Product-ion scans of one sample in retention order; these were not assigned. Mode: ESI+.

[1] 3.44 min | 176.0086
mz,intensity
76.998,4
85.982,5
86.004,29
86.991,10
91.976,7
95.008,100
95.037,2
96.001,9
96.990,3
97.105,5
104.013,43
106.999,2
116.006,38
118.991,5
120.001,5
125.010,19
129.005,5

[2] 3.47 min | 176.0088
mz,intensity
74.976,5
76.999,11
82.037,6
86.006,19
87.999,10
95.008,100
96.001,20
97.000,4
99.005,4
104.013,72
107.001,6
108.017,4
108.060,4
109.986,6
116.004,25
117.001,4
117.999,7
146.008,18

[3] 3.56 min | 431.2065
mz,intensity
284.104,34
287.082,40
299.123,48
300.095,36
301.076,39
301.103,65
312.104,34
315.088,59
315.117,39
316.130,50
327.122,88
339.154,39
342.147,100
345.133,79
346.134,50
358.145,42
367.156,33
373.156,49

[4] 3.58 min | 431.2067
mz,intensity
119.086,21
241.091,19
272.098,22
284.104,42
285.093,35
287.092,28
299.120,47
315.123,100
316.124,39
330.149,24
335.143,20
339.155,19
342.154,25
345.129,50
346.150,30
358.141,42
383.168,25
431.201,37

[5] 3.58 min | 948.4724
mz,intensity
315.121,21
318.108,16
330.143,72
331.120,16
332.119,9
333.128,12
338.147,10
345.132,27
358.143,11
361.162,57
365.140,13
369.171,22
370.177,16
401.193,100
402.194,10
431.203,43
433.220,39
483.238,50

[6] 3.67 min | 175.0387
mz,intensity
76.996,5
77.989,4
86.002,22
86.993,4
95.009,100
104.015,43
105.018,5
116.005,17

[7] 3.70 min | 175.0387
mz,intensity
86.004,13
86.992,46
89.038,19
95.010,100
104.017,34
105.006,18
116.992,5
160.016,19
175.039,14

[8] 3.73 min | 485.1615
mz,intensity
70.978,8
77.032,5
91.051,17
121.064,100
122.064,6
123.084,6
175.045,12
203.004,6
205.127,6
240.046,10
250.012,47
251.016,11
254.007,16
321.043,7
330.105,14
339.102,23
353.072,13
382.136,7

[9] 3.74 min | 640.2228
mz,intensity
121.065,100
122.067,10
175.039,75
176.043,33
177.043,6
232.003,5
250.018,22
265.038,8
269.034,7
330.102,38
333.108,22
339.105,22
357.066,7
485.158,13
485.664,12
525.123,39
526.121,10
557.151,8

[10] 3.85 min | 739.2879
mz,intensity
355.976,1
359.129,18
360.115,1
361.124,2
373.108,6
403.085,2
403.151,100
403.695,1
404.158,19
405.153,2
512.703,1
621.348,1

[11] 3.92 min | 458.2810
mz,intensity
161.074,2
170.985,3
180.138,1
201.009,1
214.045,2
233.130,1
313.158,1
320.159,1
334.062,1
339.115,1
350.918,1
357.851,1
370.224,2
380.176,1
423.252,1
437.945,2
458.282,100

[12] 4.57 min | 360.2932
mz,intensity
79.020,100
80.058,5
83.085,11
85.101,3
97.066,9
97.101,6
100.075,5
101.076,3
111.117,6
121.099,4
142.126,6
149.136,7
163.148,6
209.209,4
212.209,5
247.241,15
265.250,11
282.277,87

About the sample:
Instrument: Maxis II HD Bruker q-TOF
Run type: standard
Material: 3-methoxy-1-(4-methoxy-1-benzofuran-5-yl)-3-phenylpropan-1-one
Study: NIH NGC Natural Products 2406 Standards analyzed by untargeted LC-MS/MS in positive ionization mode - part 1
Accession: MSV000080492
